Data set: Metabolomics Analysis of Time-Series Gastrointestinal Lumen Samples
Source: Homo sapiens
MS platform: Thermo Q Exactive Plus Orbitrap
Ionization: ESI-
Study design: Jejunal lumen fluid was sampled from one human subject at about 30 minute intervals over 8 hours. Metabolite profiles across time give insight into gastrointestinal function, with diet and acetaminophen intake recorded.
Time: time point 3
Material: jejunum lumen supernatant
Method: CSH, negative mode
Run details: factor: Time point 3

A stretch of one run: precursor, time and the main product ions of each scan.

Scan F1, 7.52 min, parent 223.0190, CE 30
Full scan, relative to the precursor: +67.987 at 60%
141.015 (100)

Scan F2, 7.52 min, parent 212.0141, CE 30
148.112 (100)
146.096 (46)
92.049 (32)
141.000 (31)
136.042 (22)
156.011 (19)
134.026 (6)

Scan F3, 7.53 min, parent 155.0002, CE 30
72.991 (100)
111.503 (14)
104.744 (12)

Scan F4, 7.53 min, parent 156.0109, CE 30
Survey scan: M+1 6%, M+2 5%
156.011 (100)
92.049 (48)
78.972 (2)
79.979 (2)

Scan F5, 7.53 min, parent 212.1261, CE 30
148.112 (100)
146.096 (49)
141.000 (33)
92.049 (31)
136.042 (25)
156.011 (23)
212.123 (11)
134.026 (5)

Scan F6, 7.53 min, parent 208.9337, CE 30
127.000 (100)
141.016 (15)
101.123 (8)
180.854 (8)
147.169 (8)
183.947 (8)

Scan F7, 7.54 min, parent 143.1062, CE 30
143.106 (100)
74.013 (39)
110.026 (39)

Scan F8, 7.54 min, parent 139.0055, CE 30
96.959 (100)
139.005 (35)
85.641 (4)
88.059 (4)
87.822 (4)

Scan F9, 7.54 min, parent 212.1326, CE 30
148.112 (100)
146.096 (49)
141.000 (36)
92.049 (34)
136.042 (25)
156.011 (21)

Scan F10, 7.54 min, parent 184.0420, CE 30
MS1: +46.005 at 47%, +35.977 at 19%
184.042 (100)
166.032 (9)
76.968 (3)
94.979 (3)
158.054 (2)

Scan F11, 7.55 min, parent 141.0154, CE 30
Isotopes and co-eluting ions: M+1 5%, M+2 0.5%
112.105 (100)
75.016 (95)
86.040 (90)
99.134 (87)
128.114 (85)
123.932 (82)
129.986 (81)
73.946 (80)
137.068 (77)
109.856 (74)
94.903 (73)
103.950 (73)
92.912 (71)
89.089 (70)

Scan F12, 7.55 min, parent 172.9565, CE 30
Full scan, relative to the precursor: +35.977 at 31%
154.946 (100)
172.956 (21)

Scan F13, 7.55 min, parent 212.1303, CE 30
148.112 (100)
146.096 (47)
141.000 (33)
92.049 (32)
136.042 (24)
156.011 (20)
134.026 (6)

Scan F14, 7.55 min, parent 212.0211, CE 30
148.112 (100)
146.096 (46)
141.000 (35)
92.049 (28)
156.011 (21)
136.042 (20)
93.033 (5)

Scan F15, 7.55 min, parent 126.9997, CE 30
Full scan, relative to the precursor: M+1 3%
86.151 (100)

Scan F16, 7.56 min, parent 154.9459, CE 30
154.946 (100)
72.991 (8)
99.014 (1)
123.569 (1)

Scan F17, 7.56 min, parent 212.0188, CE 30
148.112 (100)
146.096 (50)
141.000 (30)
92.049 (26)
156.011 (22)
136.042 (20)
134.027 (5)

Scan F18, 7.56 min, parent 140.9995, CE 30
81.017 (100)
131.112 (100)
70.977 (98)
87.080 (98)
99.908 (95)
78.006 (95)
95.962 (95)
101.024 (94)
114.021 (93)
115.908 (91)
139.135 (89)
98.010 (87)
135.151 (86)
106.935 (84)

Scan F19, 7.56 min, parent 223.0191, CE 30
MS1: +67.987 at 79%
141.015 (100)
99.005 (5)
176.950 (3)

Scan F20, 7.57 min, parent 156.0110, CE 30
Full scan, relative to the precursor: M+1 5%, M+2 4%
156.011 (100)
92.049 (48)
79.980 (3)
78.972 (3)

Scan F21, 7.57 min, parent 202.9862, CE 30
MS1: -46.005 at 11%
174.991 (100)
160.976 (47)
202.986 (40)
132.980 (9)

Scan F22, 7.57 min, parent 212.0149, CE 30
148.112 (100)
146.096 (45)
141.000 (30)
92.049 (27)
136.042 (27)
156.011 (22)
134.027 (5)

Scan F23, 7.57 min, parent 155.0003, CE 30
72.991 (100)
137.060 (19)
109.991 (18)

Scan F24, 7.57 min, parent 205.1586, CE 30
205.159 (100)
101.129 (2)
203.246 (1)

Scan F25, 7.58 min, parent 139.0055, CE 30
96.959 (100)
139.006 (27)
118.897 (6)
82.908 (6)

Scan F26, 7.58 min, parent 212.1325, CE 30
148.112 (100)
146.096 (43)
92.049 (32)
141.000 (29)
136.042 (23)
156.011 (18)

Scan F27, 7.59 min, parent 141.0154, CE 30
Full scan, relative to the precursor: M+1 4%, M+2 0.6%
80.917 (100)
80.947 (94)

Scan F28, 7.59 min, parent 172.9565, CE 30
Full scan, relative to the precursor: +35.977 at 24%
154.946 (100)
172.957 (21)

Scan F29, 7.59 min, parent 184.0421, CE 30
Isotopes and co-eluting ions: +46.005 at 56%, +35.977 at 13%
184.042 (100)
166.031 (10)
76.968 (6)
94.979 (3)

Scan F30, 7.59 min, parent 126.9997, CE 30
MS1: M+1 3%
117.051 (100)
124.984 (99)
78.945 (97)
73.092 (92)
71.038 (91)
89.102 (90)
93.959 (89)
79.977 (86)
80.989 (84)
92.875 (82)
115.891 (80)

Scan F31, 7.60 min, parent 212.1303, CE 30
148.112 (100)
146.096 (50)
141.000 (36)
92.049 (32)
136.042 (25)
156.011 (25)
134.027 (6)

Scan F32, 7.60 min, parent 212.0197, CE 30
148.112 (100)
146.096 (48)
141.000 (32)
92.049 (30)
136.042 (25)
156.011 (21)
134.026 (6)

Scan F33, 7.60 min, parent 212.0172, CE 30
148.112 (100)
146.096 (47)
92.049 (36)
141.000 (33)
156.011 (25)
136.042 (24)
134.027 (6)

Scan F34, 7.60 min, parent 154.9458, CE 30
154.946 (100)
72.991 (9)
115.858 (1)
136.853 (1)

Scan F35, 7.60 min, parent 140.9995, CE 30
75.350 (100)
73.090 (96)
129.484 (95)
74.998 (89)
81.692 (84)

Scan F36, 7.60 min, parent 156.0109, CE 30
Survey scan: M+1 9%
156.011 (100)
92.049 (45)
79.979 (4)
78.972 (3)

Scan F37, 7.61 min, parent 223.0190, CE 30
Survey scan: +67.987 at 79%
141.015 (100)
99.005 (4)
203.185 (3)

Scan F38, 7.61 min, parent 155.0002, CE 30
72.991 (100)
77.844 (18)
152.947 (17)
79.576 (16)

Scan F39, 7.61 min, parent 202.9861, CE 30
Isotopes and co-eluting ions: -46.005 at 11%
174.991 (100)
160.975 (41)
202.986 (33)
132.980 (5)

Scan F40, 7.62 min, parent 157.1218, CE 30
157.122 (100)
113.925 (83)
98.938 (22)
75.007 (11)
93.052 (11)
114.933 (3)
89.023 (3)

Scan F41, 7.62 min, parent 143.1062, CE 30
143.106 (100)
105.252 (47)
137.223 (46)
70.107 (46)
118.192 (45)
78.060 (42)
76.403 (42)
89.642 (41)

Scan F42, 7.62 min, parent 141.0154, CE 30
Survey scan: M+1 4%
97.534 (100)
81.642 (95)
103.956 (93)
76.265 (82)

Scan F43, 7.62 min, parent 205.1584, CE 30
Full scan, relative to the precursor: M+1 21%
205.158 (100)
201.354 (2)
101.690 (2)
85.438 (2)
80.388 (2)
88.774 (1)
111.070 (1)

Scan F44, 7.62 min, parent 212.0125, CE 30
148.112 (100)
146.096 (48)
141.000 (36)
92.049 (35)
136.042 (26)
156.011 (25)
134.026 (5)

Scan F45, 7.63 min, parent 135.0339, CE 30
134.863 (100)
135.043 (92)

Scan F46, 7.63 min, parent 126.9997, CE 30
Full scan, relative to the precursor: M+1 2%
77.325 (100)
79.463 (99)
95.294 (83)

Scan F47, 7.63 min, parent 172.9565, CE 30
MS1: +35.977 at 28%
154.946 (100)
172.956 (20)

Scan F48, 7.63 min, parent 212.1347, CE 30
148.112 (100)
146.096 (50)
141.000 (33)
92.049 (30)
156.011 (25)
136.042 (23)
134.027 (6)

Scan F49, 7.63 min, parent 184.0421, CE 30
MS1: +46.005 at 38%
184.042 (100)
166.031 (10)
94.979 (6)
76.968 (5)
182.026 (2)
101.878 (1)

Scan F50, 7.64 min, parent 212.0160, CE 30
148.112 (100)
146.096 (44)
141.000 (31)
92.049 (30)
156.011 (20)
136.042 (20)

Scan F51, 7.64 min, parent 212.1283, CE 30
148.112 (100)
146.096 (50)
141.000 (33)
92.049 (32)
136.042 (25)
156.011 (20)
134.027 (7)

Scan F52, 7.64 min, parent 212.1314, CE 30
148.112 (100)
146.096 (48)
141.000 (34)
92.049 (30)
136.042 (25)
156.011 (23)
212.135 (8)
134.026 (5)

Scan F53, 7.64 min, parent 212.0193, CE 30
148.112 (100)
146.096 (45)
141.000 (35)
92.049 (32)
136.042 (24)
156.011 (23)
134.027 (5)
93.033 (5)

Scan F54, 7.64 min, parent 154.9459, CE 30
154.946 (100)
72.991 (7)
70.879 (1)

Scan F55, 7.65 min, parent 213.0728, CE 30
149.115 (100)
147.099 (50)
93.052 (20)
142.003 (19)
136.042 (15)
141.000 (15)
92.049 (14)
157.015 (11)
148.112 (8)
137.045 (8)
156.011 (8)
146.096 (5)

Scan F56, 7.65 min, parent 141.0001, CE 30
131.702 (100)
110.261 (85)

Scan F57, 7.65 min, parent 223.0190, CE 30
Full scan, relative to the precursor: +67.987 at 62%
141.015 (100)

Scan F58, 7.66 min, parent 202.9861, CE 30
174.991 (100)
160.975 (48)
202.986 (29)
132.981 (5)

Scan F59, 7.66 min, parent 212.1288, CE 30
148.112 (100)
146.096 (47)
141.000 (33)
92.049 (31)
136.042 (25)
156.011 (21)
134.027 (5)

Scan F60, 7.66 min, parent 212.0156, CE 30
148.112 (100)
146.096 (42)
141.000 (30)
92.049 (30)
136.042 (24)
156.011 (20)
212.013 (7)
134.027 (5)

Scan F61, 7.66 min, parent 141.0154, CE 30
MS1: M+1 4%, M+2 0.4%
85.580 (100)
84.972 (98)
127.534 (96)
75.482 (91)

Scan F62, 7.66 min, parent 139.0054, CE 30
96.959 (100)
139.006 (35)
135.854 (5)
89.945 (4)
89.050 (4)
89.056 (4)

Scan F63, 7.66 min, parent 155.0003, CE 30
72.991 (100)
84.743 (28)
123.221 (23)
136.241 (22)
88.293 (21)
87.880 (20)

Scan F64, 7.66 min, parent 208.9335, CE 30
127.000 (100)
141.016 (20)
191.057 (10)
176.112 (10)
172.957 (9)

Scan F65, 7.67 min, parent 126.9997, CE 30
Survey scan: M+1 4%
75.748 (100)
94.039 (99)

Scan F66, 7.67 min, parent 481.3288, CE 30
304.195 (100)
304.227 (87)
160.880 (70)
306.053 (68)
215.215 (67)
127.162 (58)

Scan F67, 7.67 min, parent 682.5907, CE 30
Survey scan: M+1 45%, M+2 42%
151.825 (100)
79.674 (94)
463.017 (83)
92.265 (81)
156.349 (77)
167.385 (76)
70.895 (65)

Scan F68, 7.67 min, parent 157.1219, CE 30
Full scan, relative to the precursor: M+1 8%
157.122 (100)
113.925 (82)
98.938 (19)
93.053 (12)
75.007 (10)
113.096 (3)
92.049 (3)
89.023 (3)

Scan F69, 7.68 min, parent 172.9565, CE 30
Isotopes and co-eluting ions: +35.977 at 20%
154.946 (100)
172.956 (20)

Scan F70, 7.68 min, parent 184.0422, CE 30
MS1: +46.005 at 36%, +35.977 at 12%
184.042 (100)
166.032 (10)
76.969 (4)
94.979 (3)
111.118 (2)
97.988 (1)

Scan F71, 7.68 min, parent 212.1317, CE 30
148.112 (100)
146.096 (50)
141.000 (35)
92.049 (31)
136.042 (27)
156.011 (23)
134.027 (7)

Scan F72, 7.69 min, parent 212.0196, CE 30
148.112 (100)
146.096 (45)
92.049 (30)
141.000 (30)
136.042 (21)
156.011 (19)
134.027 (7)

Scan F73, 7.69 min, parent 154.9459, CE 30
154.946 (100)
72.992 (9)

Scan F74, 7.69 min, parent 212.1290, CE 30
148.112 (100)
146.096 (46)
141.000 (33)
92.049 (32)
136.042 (24)
156.011 (22)
134.027 (7)

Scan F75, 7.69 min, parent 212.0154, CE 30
148.112 (100)
146.096 (52)
141.000 (37)
92.049 (30)
136.042 (26)
156.011 (20)
134.026 (6)

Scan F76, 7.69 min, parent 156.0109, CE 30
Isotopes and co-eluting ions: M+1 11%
156.011 (100)
92.049 (48)
79.980 (4)
78.972 (2)

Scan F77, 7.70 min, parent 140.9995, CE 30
103.655 (100)
114.352 (96)

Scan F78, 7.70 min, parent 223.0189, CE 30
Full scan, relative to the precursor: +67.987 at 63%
141.015 (100)
141.051 (5)
99.005 (4)
203.191 (3)

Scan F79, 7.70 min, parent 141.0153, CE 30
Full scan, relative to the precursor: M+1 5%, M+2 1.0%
115.053 (100)
74.936 (97)
83.041 (82)
104.954 (80)
92.021 (79)
80.954 (79)
137.125 (79)
84.080 (77)
104.088 (76)
93.934 (76)
87.915 (73)
72.992 (72)
141.017 (71)
74.007 (70)

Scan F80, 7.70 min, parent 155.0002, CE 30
72.991 (100)
147.543 (17)
142.972 (16)
93.219 (16)

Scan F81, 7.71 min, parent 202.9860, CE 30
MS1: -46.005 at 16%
174.991 (100)
160.975 (41)
202.987 (34)
132.981 (12)

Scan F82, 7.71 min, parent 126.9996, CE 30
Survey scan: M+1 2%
71.952 (100)
100.357 (96)
75.230 (85)

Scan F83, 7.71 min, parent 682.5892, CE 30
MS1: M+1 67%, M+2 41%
622.605 (100)
304.197 (77)
480.561 (58)
134.042 (49)
124.049 (49)
238.993 (46)

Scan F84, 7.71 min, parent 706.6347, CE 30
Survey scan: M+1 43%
646.618 (100)
390.374 (50)
347.330 (11)
616.608 (9)
364.360 (8)
628.516 (8)
237.222 (7)
614.589 (7)
342.650 (6)
406.273 (6)
384.292 (6)
483.030 (6)

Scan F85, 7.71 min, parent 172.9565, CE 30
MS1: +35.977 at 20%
154.946 (100)
172.956 (20)

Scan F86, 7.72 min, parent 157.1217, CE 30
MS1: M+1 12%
157.122 (100)
113.925 (89)
98.938 (23)
93.052 (14)
75.007 (11)
89.023 (6)
114.933 (3)
113.095 (3)
125.947 (3)

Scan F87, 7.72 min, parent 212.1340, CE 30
148.112 (100)
146.096 (47)
141.000 (34)
92.049 (31)
136.042 (26)
156.011 (22)
134.027 (5)

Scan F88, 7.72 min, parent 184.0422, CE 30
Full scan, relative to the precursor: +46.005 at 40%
184.042 (100)
166.031 (9)
76.969 (3)
94.979 (2)

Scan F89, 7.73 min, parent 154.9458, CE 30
154.946 (100)
72.992 (8)
79.305 (1)
129.804 (1)
92.049 (1)
109.444 (1)
125.381 (1)

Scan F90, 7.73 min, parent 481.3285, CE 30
201.350 (100)
391.234 (83)
297.890 (62)
159.536 (54)

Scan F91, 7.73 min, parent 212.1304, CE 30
148.112 (100)
146.096 (41)
141.000 (33)
92.049 (29)
136.042 (24)
156.011 (21)
134.027 (6)
